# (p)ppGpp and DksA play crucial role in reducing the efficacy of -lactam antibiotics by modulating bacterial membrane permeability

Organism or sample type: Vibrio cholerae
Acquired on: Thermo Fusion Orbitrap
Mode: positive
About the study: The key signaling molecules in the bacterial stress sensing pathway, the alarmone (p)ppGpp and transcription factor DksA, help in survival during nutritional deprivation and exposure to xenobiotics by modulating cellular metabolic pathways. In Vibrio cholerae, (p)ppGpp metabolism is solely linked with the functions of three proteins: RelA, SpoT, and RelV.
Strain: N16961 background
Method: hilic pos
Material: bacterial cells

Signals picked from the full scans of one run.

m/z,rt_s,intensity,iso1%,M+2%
328.0630,295,5.6e3,-,-
326.0499,295,5.4e3,-,-
300.0939,296,6.1e4,17,-
627.1285,296,6.0e4,21,-
283.0912,296,5.6e4,-,-
323.0521,296,5.3e4,-,-
153.0538,296,3.5e4,-,-
184.0466,296,2.7e4,-,-
315.1048,296,2.6e4,-,-
663.1051,296,2.5e4,29,37
316.0888,296,2.0e4,-,-
299.1100,296,1.6e4,-,-
382.0671,296,1.3e4,-,-
681.0585,296,9.1e3,-,-
151.0489,296,8.7e3,-,-
343.1481,296,8.4e3,-,-
721.0640,296,8.4e3,-,-
409.2716,296,7.9e3,-,-
289.1255,296,7.6e3,-,-
948.1950,296,7.6e3,-,-
888.8973,296,7.4e3,-,-
328.1365,296,7.2e3,-,-
110.0350,296,6.9e3,-,-
332.0836,296,6.6e3,-,-
796.9939,296,6.5e3,-,-
900.8765,296,5.6e3,-,-
304.0889,296,5.3e3,-,-
380.0135,298,5.8e4,12,-
757.0063,298,1.5e4,-,-
810.9701,298,1.4e4,-,-
313.0893,298,1.3e4,-,-
706.0982,298,1.1e4,-,-
202.1438,298,8.7e3,-,-
359.9835,298,7.9e3,-,-
269.1609,298,5.4e3,-,-
435.9409,300,3.8e4,-,-
545.8499,300,3.3e4,-,-
460.9623,300,2.3e4,-,-
455.9433,300,1.3e4,-,-
374.2287,300,1.1e4,-,-
509.8732,300,9.7e3,-,-
507.8759,300,9.7e3,-,-
884.9034,300,9.1e3,-,-
407.0326,300,8.4e3,-,-
962.8304,300,8.2e3,-,-
513.9022,300,8.1e3,-,-
976.8067,300,6.4e3,-,-
86.0602,300,5.8e3,-,-
960.8325,300,5.6e3,-,-
529.8759,302,3.2e4,-,-
527.8786,302,2.3e4,-,-
547.8473,302,2.0e4,-,-
619.7826,302,1.9e4,-,-
203.1390,302,1.9e4,-,-
471.9174,302,1.9e4,-,-
603.8086,302,1.8e4,-,-
453.9461,302,1.5e4,-,-
531.8732,302,1.5e4,-,-
617.7852,302,1.4e4,-,-
693.7150,302,1.3e4,-,-
621.7800,302,1.3e4,-,-
677.7412,302,1.3e4,-,-
146.1176,302,1.3e4,-,-
419.9668,302,1.2e4,-,-
679.7383,302,1.2e4,-,-
605.8060,302,1.2e4,-,-
511.9048,302,7.9e3,-,-
587.8347,302,6.9e3,-,-
431.9552,302,6.4e3,-,-
473.9149,302,6.3e3,-,-
226.1590,302,6.0e3,-,-
318.0118,303,9.6e3,-,-
717.5261,303,8.3e3,-,-
675.7440,303,7.0e3,-,-
166.1227,305,5.9e4,-,-
289.7771,305,1.7e4,-,-
109.0761,305,1.4e4,-,-
198.0873,305,1.4e4,-,-
407.9183,305,1.3e4,-,-
314.2075,305,1.2e4,-,-
356.3524,305,8.6e3,-,-
81.5207,305,7.9e3,-,-
191.1039,305,7.3e3,-,-
271.8059,305,7.1e3,-,-
417.2344,305,7.0e3,-,-
230.2478,305,6.9e3,-,-
248.1857,305,5.7e3,-,-
246.7840,307,3.8e4,-,-
100.1122,307,3.4e4,-,-
479.1873,307,3.1e4,-,-
139.9147,307,2.3e4,-,-
408.6261,307,2.0e4,-,-
452.6078,307,1.6e4,-,-
546.5091,307,1.6e4,-,-
474.5739,307,9.8e3,-,-
122.0965,307,9.5e3,-,-
283.2245,307,9.2e3,-,-
710.3481,307,7.1e3,-,-
357.2403,307,5.4e3,-,-
336.6907,309,7.1e4,-,-
115.0867,309,5.5e4,-,-
334.6934,309,4.9e4,-,-
468.5819,309,3.3e4,-,-
472.5765,309,1.9e4,-,-
167.1179,309,1.7e4,-,-
378.6752,309,1.6e4,-,-
287.7798,309,1.5e4,-,-
466.5844,309,1.5e4,-,-
169.1336,309,1.5e4,-,-
304.2999,309,1.3e4,-,-
116.0529,309,1.3e4,-,-
482.5587,309,1.2e4,-,-
302.7456,309,1.1e4,-,-
817.7137,309,9.7e3,-,-
172.8513,309,8.7e3,-,-
815.7165,309,8.4e3,-,-
880.5023,309,7.9e3,-,-
859.5724,309,7.7e3,-,-
836.6464,309,7.7e3,-,-
268.1041,309,6.9e3,-,-
102.0339,309,6.7e3,-,-
329.1726,309,5.4e3,-,-
260.7609,311,6.4e4,-,-
320.7167,311,4.9e4,-,-
410.6233,311,4.0e4,-,-
318.7196,311,3.7e4,-,-
264.7553,311,3.2e4,-,-
396.6466,311,3.1e4,-,-
434.3127,311,2.2e4,-,-
188.8252,311,2.2e4,-,-
300.1918,311,2.0e4,-,-
488.5506,311,1.6e4,-,-
304.7427,311,1.4e4,-,-
134.1176,311,1.3e4,-,-
819.7108,311,1.1e4,-,-
838.6435,311,1.0e4,-,-
266.7531,311,9.3e3,-,-
158.0965,311,9.0e3,-,-
843.5984,311,8.9e3,-,-
448.5882,311,8.9e3,-,-
692.3768,311,8.8e3,-,-
885.4573,311,8.0e3,-,-
845.5957,311,7.7e3,-,-
840.6399,311,7.5e3,-,-
296.7286,311,7.4e3,-,-
513.5724,311,7.2e3,-,-
864.5283,311,7.1e3,-,-
522.5210,311,7.1e3,-,-
866.5251,311,6.8e3,-,-
520.5237,311,6.4e3,-,-
236.1571,311,6.3e3,-,-
273.8032,311,6.0e3,-,-
323.2987,311,5.7e3,-,-
282.2792,311,5.5e3,-,-
416.6155,311,5.4e3,-,-
338.6880,312,5.0e4,-,-
144.1020,312,4.5e4,-,-
470.5792,312,3.6e4,-,-
486.5531,312,3.0e4,-,-
544.5117,312,2.5e4,-,-
392.6519,312,2.1e4,-,-
454.6051,312,2.0e4,-,-
416.2149,312,1.9e4,-,-
398.6439,312,1.8e4,-,-
560.4858,312,1.8e4,-,-
542.5144,312,1.8e4,-,-
414.2153,312,1.7e4,-,-
213.8473,312,1.7e4,-,-
363.7098,312,1.6e4,-,-
159.1128,312,1.5e4,-,-
558.4885,312,1.4e4,-,-
528.5378,312,1.3e4,-,-
361.7124,312,1.2e4,-,-
421.6683,312,1.1e4,-,-
526.5403,312,1.1e4,-,-
456.6024,312,1.0e4,-,-
472.3495,312,1.0e4,-,-
694.3743,312,9.1e3,-,-
530.5351,312,8.7e3,-,-
306.7399,312,8.2e3,-,-
430.6171,312,7.6e3,-,-
439.6396,312,7.2e3,-,-
822.6697,312,6.5e3,-,-
676.4028,312,6.4e3,-,-
696.3715,312,6.3e3,-,-
435.6452,312,6.2e3,-,-
289.2375,312,6.2e3,-,-
270.8287,312,6.1e3,-,-
906.3867,312,5.7e3,-,-
540.5173,312,5.4e3,-,-
156.0422,314,5.4e4,-,-
394.6492,314,4.2e4,-,-
412.6206,314,3.9e4,-,-
260.1606,314,2.6e4,-,-
246.1448,314,1.4e4,-,-
324.7113,314,1.2e4,-,-
636.4157,314,1.0e4,-,-
604.4678,314,8.1e3,-,-
632.4211,314,8.1e3,-,-
678.3998,314,8.0e3,-,-
293.1748,314,7.7e3,-,-
600.4731,314,7.1e3,-,-
450.6105,314,7.0e3,-,-
611.1848,314,6.3e3,-,-
506.5467,314,6.1e3,-,-
370.6613,314,6.0e3,-,-
176.1394,316,4.6e4,-,-
225.9701,316,9.4e3,-,-
283.9288,316,6.8e3,-,-
195.1228,316,6.1e3,-,-
409.2717,316,5.3e3,-,-
102.0373,318,5.5e4,-,-
104.0530,318,2.5e4,-,-
186.1601,318,2.4e4,-,-
117.1387,318,2.4e4,-,-
754.5856,318,1.3e4,-,-
299.9028,318,1.1e4,-,-
152.0706,318,5.4e3,-,-
606.9760,320,7.3e4,-,-
148.0427,320,7.2e4,-,-
398.8997,320,6.5e4,-,-
472.8321,320,6.3e4,-,-
470.8347,320,5.8e4,-,-
98.9843,320,5.4e4,-,-
173.0210,320,4.6e4,-,-
454.8607,320,4.3e4,-,-
546.7647,320,4.1e4,-,-
382.9256,320,3.1e4,-,-
544.7674,320,3.1e4,-,-
528.7935,320,2.8e4,-,-
604.7231,320,2.4e4,-,-
396.1089,320,2.3e4,-,-
423.9212,320,1.9e4,-,-
474.8295,320,1.7e4,-,-
364.9543,320,1.6e4,-,-
532.7880,320,1.5e4,-,-
438.8869,320,1.4e4,-,-
602.7259,320,1.4e4,-,-
618.6997,320,1.3e4,-,-
514.8166,320,1.2e4,-,-
458.8555,320,1.1e4,-,-
400.8976,320,1.0e4,-,-
120.0479,320,9.3e3,-,-
481.8798,320,7.5e3,-,-
676.6587,320,7.0e3,-,-
456.8580,321,4.6e4,-,-
530.7906,321,4.0e4,-,-
620.6970,321,2.0e4,-,-
548.7619,321,2.0e4,-,-
606.7205,321,1.9e4,-,-
622.6945,321,1.7e4,-,-
678.6558,321,1.6e4,-,-
680.6531,321,1.5e4,-,-
694.6296,321,1.4e4,-,-
696.6268,321,1.3e4,-,-
588.7494,321,1.0e4,-,-
752.5882,321,1.0e4,-,-
152.1070,321,1.0e4,-,-
662.6818,321,9.0e3,-,-
188.1281,321,8.3e3,-,-
525.2808,321,8.0e3,-,-
608.7182,321,6.6e3,-,-
360.2130,323,3.0e4,-,-
134.0812,323,1.7e4,-,-
162.0761,323,1.7e4,-,-
156.9840,325,1.2e4,-,-
189.8900,325,1.2e4,-,-
298.7257,325,1.0e4,-,-
316.1869,325,1.0e4,-,-
446.5910,325,8.7e3,-,-
540.5172,325,7.1e3,-,-
632.4211,325,6.9e3,-,-
282.7519,325,6.8e3,-,-
506.5467,325,6.3e3,-,-
114.8939,327,5.8e4,-,-
244.7870,327,3.5e4,-,-
186.8283,327,3.5e4,-,-
346.1973,327,3.1e4,-,-
322.7140,327,3.1e4,-,-
116.8910,327,2.2e4,-,-
542.5143,327,2.1e4,-,-
472.5764,327,2.0e4,-,-
340.6855,327,1.9e4,-,-
546.5090,327,1.7e4,-,-
170.8544,327,1.4e4,-,-
620.4417,327,1.2e4,-,-
189.1234,327,1.2e4,-,-
222.7960,327,1.2e4,-,-
421.6684,327,1.1e4,-,-
302.7455,327,1.0e4,-,-
692.3766,327,9.9e3,-,-
372.6584,327,9.5e3,-,-
345.7385,327,9.5e3,-,-
490.5479,327,9.5e3,-,-
636.4157,327,8.3e3,-,-
497.5982,327,7.7e3,-,-
676.4030,327,7.6e3,-,-
522.5209,327,6.4e3,-,-
278.1963,327,6.4e3,-,-
430.6169,327,6.2e3,-,-
239.1060,328,4.6e4,-,-
484.5559,328,2.8e4,-,-
486.5531,328,2.7e4,-,-
544.5116,328,2.2e4,-,-
488.5506,328,1.8e4,-,-
414.6180,328,1.6e4,-,-
562.4829,328,1.5e4,-,-
118.1227,328,1.4e4,-,-
380.6724,328,1.3e4,-,-
347.7358,328,1.2e4,-,-
138.0550,328,1.1e4,-,-
191.8871,328,1.0e4,-,-
474.5739,328,1.0e4,-,-
602.4704,328,9.9e3,-,-
495.6008,328,9.9e3,-,-
694.3745,328,9.0e3,-,-
600.4730,328,8.9e3,-,-
178.1227,328,8.4e3,-,-
184.1808,328,8.3e3,-,-
622.4391,328,8.0e3,-,-
678.4001,328,7.9e3,-,-
513.5723,328,7.1e3,-,-
564.4806,328,6.8e3,-,-
382.6699,328,6.3e3,-,-
511.5751,328,6.0e3,-,-
710.3481,328,5.8e3,-,-
101.0962,328,5.7e3,-,-
696.3716,328,5.3e3,-,-
148.0969,330,4.2e4,-,-
185.1648,330,3.7e4,-,-
148.0605,330,1.9e4,-,-
618.4445,330,1.7e4,-,-
634.4184,330,1.1e4,-,-
616.4470,330,9.7e3,-,-
548.5065,330,8.0e3,-,-
604.4680,330,7.8e3,-,-
450.6103,330,7.1e3,-,-
365.7071,330,6.9e3,-,-
269.1608,330,6.5e3,-,-
108.0809,330,6.3e3,-,-
193.9980,332,3.4e4,-,-
248.7813,332,1.5e4,-,-
178.0241,332,1.3e4,-,-
417.2344,332,1.2e4,-,-
306.7400,332,8.7e3,-,-
125.1074,332,7.9e3,-,-
219.0265,332,7.7e3,-,-
215.1390,334,4.5e4,-,-
202.1438,334,1.8e4,-,-
257.9930,334,1.6e4,-,-
286.1761,334,1.2e4,-,-
123.0441,334,1.0e4,-,-
279.0388,334,9.8e3,-,-
721.5066,334,9.7e3,-,-
323.2987,334,6.1e3,-,-
206.0482,336,5.4e4,-,-
165.0546,336,5.3e4,-,-
136.0758,336,5.2e4,-,-
199.0012,336,2.1e4,-,-
148.0394,336,2.0e4,-,-
203.0217,336,1.9e4,-,-
199.1077,336,1.5e4,-,-
223.1189,336,1.4e4,-,-
167.0485,336,1.2e4,-,-
331.9256,336,1.1e4,-,-
604.7232,337,1.3e4,-,-
153.1023,337,1.2e4,-,-
130.0863,337,1.1e4,-,-
474.8295,337,1.0e4,-,-
98.0601,337,6.3e3,-,-
201.0264,337,6.3e3,-,-
269.0397,339,5.3e4,-,-
70.0653,339,4.2e4,-,-
380.9282,339,4.1e4,-,-
398.8997,339,3.4e4,-,-
470.8347,339,3.2e4,-,-
472.8322,339,3.1e4,-,-
454.8607,339,2.8e4,-,-
324.9677,339,2.5e4,-,-
456.8580,339,2.4e4,-,-
191.9824,339,2.3e4,-,-
287.0118,339,2.1e4,-,-
546.7647,339,2.1e4,-,-
98.9843,339,2.0e4,-,-
142.0350,339,2.0e4,-,-
338.9815,339,2.0e4,-,-
99.0918,339,2.0e4,-,-
382.9256,339,1.8e4,-,-
173.0210,339,1.6e4,-,-
530.7906,339,1.5e4,-,-
544.7673,339,1.5e4,-,-
528.7932,339,1.4e4,-,-
301.0256,339,1.1e4,-,-
364.9542,339,1.0e4,-,-
138.0914,339,1.0e4,-,-
220.1544,339,9.6e3,-,-
532.7882,339,9.6e3,-,-
116.9860,339,8.2e3,-,-
127.0867,339,7.3e3,-,-
438.8870,339,7.3e3,-,-
